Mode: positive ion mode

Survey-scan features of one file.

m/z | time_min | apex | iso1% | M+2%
316.187 | 3.40 | 5.1e0 | - | -
342.226 | 3.40 | 4.7e0 | - | -
551.918 | 3.41 | 3.2e1 | 87 | -
130.007 | 3.41 | 1.0e1 | - | -
319.135 | 3.41 | 1.0e1 | - | -
102.089 | 3.41 | 4.1e0 | - | -
142.967 | 3.42 | 6.1e0 | - | -
561.206 | 3.42 | 5.1e0 | - | -
114.961 | 3.43 | 8.1e0 | - | -
128.954 | 3.44 | 4.0e1 | - | -
111.019 | 3.44 | 2.8e1 | - | -
159.961 | 3.44 | 9.1e0 | - | -
115.962 | 3.44 | 7.1e0 | - | -
788.266 | 3.46 | 1.9e1 | - | -
259.112 | 3.46 | 1.1e1 | - | -
127.036 | 3.46 | 4.1e0 | - | -
693.079 | 3.47 | 2.6e1 | - | -
117.937 | 3.47 | 8.1e0 | - | -
360.212 | 3.47 | 7.8e0 | - | -
138.062 | 3.47 | 6.1e0 | - | -
197.082 | 3.48 | 2.1e1 | - | -
260.106 | 3.48 | 4.1e0 | - | -
111.516 | 3.48 | 5.5e0 | - | -
583.158 | 3.49 | 2.1e1 | - | -
115.967 | 3.50 | 1.0e1 | - | -
142.975 | 3.51 | 4.1e0 | - | -
111.981 | 3.53 | 1.1e1 | - | -
457.107 | 3.54 | 2.8e1 | - | -
300.196 | 3.54 | 6.1e0 | - | -
347.132 | 3.55 | 5.0e1 | - | -
334.036 | 3.55 | 3.6e1 | - | -
163.099 | 3.55 | 2.5e1 | - | -
437.180 | 3.55 | 2.0e1 | - | -
743.198 | 3.56 | 3.2e1 | - | -
158.005 | 3.57 | 1.5e1 | - | -
293.122 | 3.59 | 2.8e1 | - | -
1215.223 | 3.60 | 4.7e1 | - | -
586.280 | 3.60 | 1.1e1 | - | -
544.025 | 3.60 | 9.1e0 | - | -
604.156 | 3.61 | 2.1e1 | - | -
637.085 | 3.61 | 1.4e1 | - | -
130.014 | 3.63 | 8.2e0 | - | -
111.988 | 3.63 | 8.1e0 | - | -
145.931 | 3.64 | 1.4e1 | - | -
111.980 | 3.64 | 1.2e1 | - | -
501.124 | 3.64 | 1.2e1 | - | -
159.963 | 3.65 | 1.2e1 | - | -
112.018 | 3.65 | 1.0e1 | - | -
728.196 | 3.66 | 2.6e1 | - | -
111.019 | 3.66 | 2.6e1 | - | -
100.509 | 3.68 | 9.1e0 | - | -
457.129 | 3.70 | 1.1e1 | - | -
773.214 | 3.71 | 3.5e1 | - | -
115.960 | 3.71 | 6.7e0 | - | -
437.204 | 3.72 | 4.2e1 | - | -
438.187 | 3.72 | 1.3e1 | - | -
139.987 | 3.73 | 6.1e0 | - | -
110.018 | 3.74 | 1.2e1 | - | -
128.953 | 3.75 | 5.0e1 | - | -
186.959 | 3.77 | 3.8e1 | - | -
182.970 | 3.77 | 7.1e0 | - | -
743.211 | 3.78 | 3.6e1 | - | -
115.966 | 3.79 | 9.1e0 | - | -
338.042 | 3.79 | 5.1e0 | - | -
681.058 | 3.80 | 4.9e1 | - | -
582.896 | 3.80 | 3.6e1 | - | -
141.957 | 3.80 | 3.0e1 | - | -
620.116 | 3.80 | 1.2e1 | - | -
608.606 | 3.81 | 3.8e1 | - | -
585.151 | 3.81 | 3.7e1 | - | -
603.135 | 3.81 | 3.9e1 | - | -
725.070 | 3.82 | 7.1e0 | - | -
186.958 | 3.83 | 2.5e1 | - | -
112.018 | 3.83 | 9.1e0 | - | -
371.224 | 3.84 | 4.1e1 | - | -
177.055 | 3.84 | 1.0e1 | - | -
409.192 | 3.85 | 3.3e1 | - | -
614.139 | 3.86 | 3.7e1 | - | -
338.548 | 3.86 | 3.0e1 | - | -
141.957 | 3.86 | 2.5e1 | - | -
318.037 | 3.86 | 2.1e1 | - | -
110.020 | 3.86 | 1.2e1 | - | -
130.005 | 3.86 | 9.1e0 | - | -
597.143 | 3.86 | 3.6e1 | - | -
637.082 | 3.86 | 1.6e1 | - | -
602.120 | 3.86 | 7.1e0 | - | -
474.247 | 3.86 | 4.1e0 | - | -
379.157 | 3.90 | 1.1e1 | - | -
1223.323 | 3.92 | 3.1e1 | - | -
334.048 | 3.92 | 1.0e1 | - | -
627.159 | 3.93 | 4.3e1 | - | -
633.139 | 3.93 | 4.2e1 | - | -
545.046 | 3.93 | 3.4e1 | - | -
666.092 | 3.94 | 4.2e1 | - | -
159.962 | 3.96 | 1.0e1 | - | -
640.278 | 3.97 | 3.1e1 | - | -
640.766 | 3.97 | 1.4e1 | - | -
156.966 | 3.97 | 1.2e1 | - | -
291.173 | 3.98 | 4.1e1 | - | -
128.954 | 3.99 | 3.9e1 | - | -
338.070 | 4.00 | 2.2e1 | - | -
142.966 | 4.00 | 5.1e0 | - | -
130.006 | 4.01 | 5.5e0 | - | -
113.964 | 4.02 | 5.0e1 | - | -
141.957 | 4.02 | 2.9e1 | - | -
158.004 | 4.02 | 1.7e1 | - | -
349.134 | 4.02 | 6.1e0 | - | -
155.072 | 4.03 | 1.2e1 | - | -
272.114 | 4.03 | 3.2e1 | - | -
618.062 | 4.05 | 4.5e1 | - | -
587.147 | 4.06 | 3.7e1 | - | -
114.971 | 4.06 | 1.2e1 | - | -
595.166 | 4.07 | 4.2e1 | 46 | -
956.138 | 4.08 | 4.9e1 | - | -
143.960 | 4.08 | 4.1e0 | - | -
700.121 | 4.08 | 9.1e0 | - | -
1070.122 | 4.09 | 4.1e1 | - | -
304.170 | 4.09 | 2.5e1 | - | -
481.990 | 4.09 | 1.9e1 | - | -
339.715 | 4.09 | 1.4e1 | - | -
422.070 | 4.09 | 1.3e1 | - | -
151.043 | 4.13 | 4.0e1 | - | -
110.021 | 4.13 | 1.1e1 | - | -
100.510 | 4.13 | 9.1e0 | - | -
1185.215 | 4.15 | 4.1e1 | - | -
1748.368 | 4.15 | 2.9e1 | - | -
956.110 | 4.15 | 1.7e1 | - | -
584.617 | 4.15 | 1.3e1 | - | -
956.141 | 4.16 | 2.6e1 | - | -
593.615 | 4.16 | 1.8e1 | - | -
529.129 | 4.16 | 1.2e1 | - | -
163.093 | 4.16 | 6.1e0 | - | -
665.074 | 4.17 | 3.8e1 | - | -
330.551 | 4.18 | 3.4e1 | - | -
186.963 | 4.18 | 2.3e1 | - | -
1180.196 | 4.18 | 7.1e0 | - | -
114.969 | 4.19 | 8.3e0 | - | -
130.013 | 4.19 | 8.2e0 | - | -
112.018 | 4.19 | 1.1e1 | - | -
757.207 | 4.21 | 3.8e1 | - | -
139.986 | 4.21 | 8.1e0 | - | -
130.967 | 4.22 | 4.7e1 | - | -
186.958 | 4.22 | 3.1e1 | - | -
177.058 | 4.22 | 1.2e1 | - | -
114.973 | 4.23 | 8.1e0 | - | -
615.171 | 4.23 | 7.1e0 | - | -
149.950 | 4.23 | 6.1e0 | - | -
476.306 | 4.24 | 4.7e1 | - | -
111.984 | 4.24 | 1.4e1 | - | -
169.977 | 4.24 | 1.0e1 | - | -
112.015 | 4.24 | 1.0e1 | - | -
130.008 | 4.24 | 8.1e0 | - | -
156.968 | 4.24 | 7.1e0 | - | -
158.000 | 4.25 | 1.6e1 | - | -
112.961 | 4.25 | 1.1e1 | - | -
237.014 | 4.25 | 8.1e0 | - | -
1838.385 | 4.28 | 3.7e1 | - | -
603.275 | 4.28 | 7.6e0 | - | -
1211.310 | 4.29 | 3.4e1 | - | -
945.151 | 4.29 | 1.6e1 | - | -
621.604 | 4.29 | 1.0e1 | - | -
184.988 | 4.29 | 7.1e0 | - | -
325.047 | 4.30 | 2.9e1 | - | -
1247.238 | 4.30 | 1.7e1 | - | -
646.081 | 4.30 | 1.7e1 | - | -
112.959 | 4.30 | 1.1e1 | - | -
465.165 | 4.30 | 4.1e0 | - | -
515.149 | 4.31 | 8.1e0 | - | -
633.608 | 4.31 | 5.1e0 | - | -
577.161 | 4.32 | 3.2e1 | - | -
338.088 | 4.32 | 1.2e1 | - | -
279.170 | 4.33 | 2.7e1 | - | -
145.921 | 4.33 | 6.1e0 | - | -
626.142 | 4.33 | 4.1e0 | - | -
339.076 | 4.35 | 3.7e1 | - | -
186.960 | 4.35 | 3.1e1 | - | -
112.022 | 4.35 | 1.1e1 | - | -
141.961 | 4.35 | 3.8e1 | - | -
817.249 | 4.35 | 1.1e1 | - | -
611.165 | 4.36 | 3.4e1 | - | -
742.208 | 4.36 | 1.9e1 | - | -
114.973 | 4.36 | 1.0e1 | - | -
113.964 | 4.37 | 4.4e1 | - | -
395.102 | 4.38 | 2.7e1 | - | -
518.218 | 4.39 | 1.9e1 | - | -
139.025 | 4.39 | 6.1e0 | - | -
755.178 | 4.40 | 4.8e1 | - | -
337.058 | 4.40 | 3.3e1 | - | -
1412.392 | 4.41 | 3.5e1 | - | -
648.135 | 4.41 | 2.4e1 | - | -
657.174 | 4.41 | 2.2e1 | - | -
1573.405 | 4.42 | 2.4e1 | - | -
809.173 | 4.42 | 2.2e1 | - | -
177.053 | 4.42 | 1.1e1 | - | -
171.993 | 4.42 | 6.1e0 | - | -
339.069 | 4.45 | 2.1e1 | - | -
169.982 | 4.45 | 9.8e0 | - | -
248.968 | 4.46 | 7.1e0 | - | -
611.157 | 4.46 | 3.6e1 | - | -
100.509 | 4.46 | 1.0e1 | - | -
591.206 | 4.46 | 4.5e0 | - | -
577.153 | 4.48 | 3.0e1 | - | -
209.076 | 4.48 | 1.0e1 | - | -
919.363 | 4.48 | 7.1e0 | - | -
112.014 | 4.49 | 1.5e1 | - | -
115.970 | 4.49 | 1.2e1 | - | -
145.925 | 4.49 | 1.1e1 | - | -
737.411 | 4.50 | 2.3e1 | - | -
115.965 | 4.50 | 1.4e1 | - | -
536.223 | 4.51 | 2.9e1 | - | -
514.909 | 4.52 | 3.4e1 | - | -
130.007 | 4.52 | 1.4e1 | - | -
667.129 | 4.53 | 8.1e0 | - | -
584.131 | 4.54 | 7.1e0 | - | -
143.955 | 4.55 | 7.6e0 | - | -
130.970 | 4.56 | 5.0e1 | - | -
138.977 | 4.56 | 5.4e0 | - | -
480.230 | 4.57 | 2.0e1 | - | -
112.017 | 4.57 | 1.5e1 | - | -
112.959 | 4.57 | 8.1e0 | - | -
100.511 | 4.57 | 8.1e0 | - | -
126.963 | 4.58 | 5.1e0 | - | -
113.964 | 4.59 | 4.4e1 | - | -
609.174 | 4.59 | 2.9e1 | - | -
579.191 | 4.59 | 2.7e1 | - | -
154.992 | 4.59 | 1.4e1 | - | -
110.017 | 4.60 | 1.2e1 | - | -
141.000 | 4.60 | 5.1e0 | - | -
756.312 | 4.61 | 1.2e1 | - | -
581.153 | 4.62 | 4.2e1 | - | -
107.073 | 4.62 | 8.1e0 | - | -
186.958 | 4.63 | 3.9e1 | - | -
324.131 | 4.64 | 2.5e1 | - | -
437.991 | 4.64 | 1.8e1 | - | -
114.071 | 4.64 | 4.1e0 | - | -
137.061 | 4.65 | 4.2e1 | - | -
539.228 | 4.66 | 4.1e1 | - | -
559.152 | 4.66 | 2.3e1 | - | -
755.218 | 4.66 | 8.1e0 | - | -
102.020 | 4.66 | 6.5e0 | - | -
275.896 | 4.67 | 4.1e0 | - | -
609.185 | 4.68 | 4.5e1 | - | -
145.936 | 4.68 | 1.2e1 | - | -
100.013 | 4.68 | 5.1e0 | - | -
474.266 | 4.69 | 9.4e0 | - | -
313.139 | 4.70 | 1.9e1 | - | -
577.158 | 4.71 | 4.7e1 | - | -
316.054 | 4.71 | 1.2e1 | - | -
127.033 | 4.71 | 6.1e0 | - | -
128.952 | 4.72 | 4.2e1 | - | -
156.956 | 4.74 | 9.1e0 | - | -
182.967 | 4.74 | 7.1e0 | - | -
340.072 | 4.75 | 3.2e1 | - | -
756.305 | 4.75 | 1.3e1 | - | -
143.965 | 4.76 | 8.2e0 | - | -
102.012 | 4.76 | 6.1e0 | - | -
158.001 | 4.77 | 1.7e1 | - | -
361.173 | 4.77 | 5.3e0 | - | -
111.017 | 4.78 | 3.9e1 | - | -
130.013 | 4.78 | 8.1e0 | - | -
343.116 | 4.79 | 7.7e0 | - | -
141.960 | 4.79 | 3.5e1 | - | -
111.519 | 4.80 | 7.1e0 | - | -
111.019 | 4.81 | 3.6e1 | - | -
115.965 | 4.81 | 1.1e1 | - | -
116.976 | 4.82 | 5.1e0 | - | -
758.018 | 4.83 | 2.8e1 | - | -
1602.458 | 4.85 | 1.7e1 | - | -
816.217 | 4.85 | 1.4e1 | - | -
1542.429 | 4.85 | 4.4e1 | - | -
147.047 | 4.85 | 4.0e1 | - | -
1572.403 | 4.85 | 3.1e1 | - | -
195.068 | 4.85 | 1.6e1 | - | -
165.054 | 4.85 | 9.1e0 | - | -
1511.401 | 4.86 | 3.6e1 | - | -
799.182 | 4.86 | 2.6e1 | - | -
805.726 | 4.86 | 2.3e1 | - | -
1594.331 | 4.87 | 4.7e1 | 133 | -
1565.347 | 4.87 | 3.8e1 | - | -
1564.322 | 4.87 | 3.6e1 | - | -
798.163 | 4.88 | 3.6e1 | - | -
649.086 | 4.88 | 2.8e1 | - | -
785.189 | 4.88 | 2.3e1 | - | -
405.086 | 4.88 | 1.6e1 | - | -
648.082 | 4.89 | 2.9e1 | - | -
705.095 | 4.89 | 8.3e0 | - | -
143.958 | 4.89 | 7.1e0 | - | -
386.124 | 4.90 | 2.2e1 | - | -
578.148 | 4.91 | 2.4e1 | - | -
100.507 | 4.91 | 8.1e0 | - | -
156.960 | 4.91 | 7.0e0 | - | -
463.128 | 4.92 | 3.8e1 | - | -
851.250 | 4.92 | 2.5e1 | - | -
175.151 | 4.93 | 2.3e1 | - | -
794.140 | 4.93 | 1.4e1 | - | -
251.186 | 4.93 | 9.1e0 | - | -
677.204 | 4.94 | 4.8e1 | - | -
186.956 | 4.96 | 3.6e1 | - | -
596.169 | 4.96 | 3.1e1 | - | -
789.161 | 4.96 | 1.9e1 | - | -
128.952 | 4.96 | 4.4e1 | - | -
115.963 | 4.96 | 1.0e1 | - | -
158.007 | 4.97 | 1.9e1 | - | -
469.043 | 4.97 | 8.1e0 | - | -
672.186 | 4.98 | 4.6e1 | - | -
110.015 | 4.98 | 1.4e1 | - | -
393.221 | 4.98 | 1.2e1 | - | -
271.077 | 4.98 | 5.1e0 | - | -
145.935 | 4.99 | 1.4e1 | - | -
700.190 | 5.00 | 2.7e1 | - | -
112.017 | 5.00 | 2.1e1 | - | -
130.006 | 5.00 | 1.2e1 | - | -
624.286 | 5.01 | 4.1e1 | - | -
111.519 | 5.01 | 5.1e0 | - | -
538.235 | 5.02 | 5.6e0 | - | -
209.152 | 5.03 | 3.6e1 | - | -
493.127 | 5.03 | 3.1e1 | - | -
569.824 | 5.04 | 3.8e1 | - | -
139.995 | 5.04 | 6.1e0 | - | -
775.237 | 5.04 | 5.1e0 | - | -
596.177 | 5.05 | 2.5e1 | - | -
494.141 | 5.05 | 1.0e1 | - | -
331.082 | 5.06 | 3.7e1 | - | -
787.209 | 5.06 | 9.1e0 | - | -
847.260 | 5.07 | 5.1e0 | - | -
154.991 | 5.10 | 1.2e1 | - | -
102.014 | 5.11 | 1.4e1 | - | -
158.002 | 5.12 | 2.6e1 | - | -
117.959 | 5.12 | 1.1e1 | - | -
275.887 | 5.12 | 5.3e0 | - | -
111.983 | 5.13 | 1.7e1 | - | -
787.204 | 5.14 | 4.7e1 | 48 | -
569.194 | 5.14 | 2.9e1 | - | -
742.883 | 5.14 | 5.4e0 | - | -
594.271 | 5.16 | 4.8e1 | - | -
128.951 | 5.16 | 3.5e1 | - | -
114.972 | 5.17 | 1.4e1 | - | -
775.217 | 5.17 | 1.1e1 | - | -
130.007 | 5.17 | 1.0e1 | - | -
588.319 | 5.18 | 2.8e1 | - | -
117.931 | 5.18 | 4.1e0 | - | -
141.960 | 5.19 | 4.2e1 | - | -
112.020 | 5.19 | 1.5e1 | - | -
459.129 | 5.19 | 6.1e0 | - | -
110.019 | 5.20 | 1.7e1 | - | -
139.994 | 5.20 | 8.1e0 | - | -
433.118 | 5.21 | 4.1e1 | - | -
520.195 | 5.21 | 1.8e1 | - | -
786.213 | 5.21 | 1.0e1 | - | -
504.185 | 5.21 | 5.1e0 | - | -
357.136 | 5.22 | 4.2e1 | - | -
128.955 | 5.22 | 3.9e1 | - | -
115.968 | 5.23 | 1.4e1 | - | -
191.148 | 5.23 | 9.0e0 | - | -
401.160 | 5.23 | 2.8e1 | - | -
796.301 | 5.23 | 2.3e1 | - | -
718.223 | 5.23 | 8.1e0 | - | -
539.249 | 5.26 | 6.1e0 | - | -
158.003 | 5.27 | 2.4e1 | - | -
522.251 | 5.28 | 3.3e1 | - | -
590.078 | 5.28 | 2.9e1 | - | -
330.078 | 5.29 | 1.7e1 | - | -
829.194 | 5.30 | 4.8e1 | - | -
1530.281 | 5.30 | 4.5e1 | - | -
525.124 | 5.30 | 4.4e1 | - | -
494.558 | 5.30 | 4.2e1 | - | -
1532.331 | 5.30 | 2.4e1 | - | -
605.079 | 5.30 | 1.3e1 | - | -
101.061 | 5.30 | 1.0e1 | - | -
112.019 | 5.31 | 1.5e1 | - | -
565.159 | 5.31 | 1.5e1 | - | -
110.017 | 5.34 | 1.1e1 | - | -
117.938 | 5.34 | 6.9e0 | - | -
451.143 | 5.34 | 6.1e0 | - | -
130.969 | 5.34 | 4.9e1 | - | -
100.509 | 5.34 | 1.2e1 | - | -
128.953 | 5.36 | 4.8e1 | - | -
837.247 | 5.38 | 1.5e1 | - | -
741.221 | 5.38 | 1.1e1 | - | -
158.003 | 5.40 | 2.2e1 | - | -
112.959 | 5.40 | 1.4e1 | - | -
139.990 | 5.40 | 1.2e1 | - | -
186.959 | 5.41 | 3.8e1 | - | -
171.998 | 5.42 | 1.2e1 | - | -
341.148 | 5.42 | 7.1e0 | - | -
520.234 | 5.43 | 3.6e1 | - | -
115.963 | 5.43 | 1.2e1 | - | -
684.192 | 5.44 | 1.6e1 | - | -
110.021 | 5.45 | 2.0e1 | - | -
114.974 | 5.45 | 1.4e1 | - | -
159.966 | 5.48 | 1.6e1 | - | -
110.017 | 5.49 | 1.2e1 | - | -
208.949 | 5.49 | 4.1e0 | - | -
845.197 | 5.50 | 1.0e1 | - | -
829.206 | 5.50 | 1.6e1 | - | -
964.245 | 5.50 | 8.2e0 | - | -
718.230 | 5.51 | 1.0e1 | - | -
736.227 | 5.52 | 2.9e1 | - | -
711.190 | 5.52 | 1.5e1 | - | -
963.297 | 5.53 | 1.5e1 | - | -
